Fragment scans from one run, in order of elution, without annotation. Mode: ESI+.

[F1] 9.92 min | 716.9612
- Strong (above 20% of base peak): 716.9587
- Weak (below 20%): 133.0862 / 144.0747 / 166.0883 / 177.1133

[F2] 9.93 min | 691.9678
- Strong (above 20% of base peak): 133.0880 / 134.0904 / 144.0770 / 166.0867 / 177.1119 / 188.1027 / 210.1112 / 232.1281 / 289.1635 / 333.1878 / 377.2147 / 421.2491 / 463.2386

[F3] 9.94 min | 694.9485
- Strong (above 20% of base peak): 691.4954 / 692.4994 / 694.9483
- Weak (below 20%): 133.0859 / 144.0771 / 177.1126 / 188.1038 / 210.1126 / 221.1368 / 333.1904 / 377.2141 / 378.2201 / 421.2375

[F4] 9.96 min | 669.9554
- Strong (above 20% of base peak): 133.0871 / 144.0764 / 166.0893 / 175.0965 / 177.1110 / 188.1025 / 375.2070 / 377.2126 / 421.2426
- Weak (below 20%): 117.0928 / 265.1571 / 287.1440 / 289.1585 / 333.1871 / 378.2218 / 399.2609

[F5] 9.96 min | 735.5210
- Strong (above 20% of base peak): 735.5211

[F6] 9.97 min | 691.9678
- Strong (above 20% of base peak): 133.0849 / 177.1137 / 188.1071

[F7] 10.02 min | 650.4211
- Strong (above 20% of base peak): 647.4688 / 648.4727 / 650.4221
- Weak (below 20%): 133.0886 / 166.0894

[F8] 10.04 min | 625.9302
- Strong (above 20% of base peak): 117.0923 / 133.0876 / 144.0776 / 166.0907 / 177.1104 / 188.1022 / 221.1394 / 283.2616 / 284.2645 / 377.2124
- Weak (below 20%): 178.1240 / 297.2728 / 333.1890 / 419.2254 / 569.3166

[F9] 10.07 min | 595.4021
- Strong (above 20% of base peak): 133.0866 / 177.1113 / 371.2273 / 533.2504 / 581.4600 / 593.2739
- Weak (below 20%): 113.1335 / 117.0942 / 155.1792 / 211.2400 / 221.1393 / 255.2640 / 265.1638 / 283.1766 / 299.2925 / 327.1996 / 333.1844 / 343.3185 / 460.2225 / 505.2157 / 534.2548 / 535.2557

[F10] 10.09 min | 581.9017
- Strong (above 20% of base peak): 133.0857 / 144.0759 / 166.0861 / 177.1105 / 221.1349 / 283.2604 / 377.2181
- Weak (below 20%): 155.0977 / 178.1135 / 188.1029 / 284.2659 / 333.1840 / 421.2301 / 485.3500

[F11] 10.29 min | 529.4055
- Strong (above 20% of base peak): 529.4053

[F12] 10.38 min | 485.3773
- Strong (above 20% of base peak): 485.3791

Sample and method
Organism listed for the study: Homo sapiens
Mass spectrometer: maXis
Material: child mattress dust
Health: no asthma
Data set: Mattress Dust
Keywords: asthma
Accession: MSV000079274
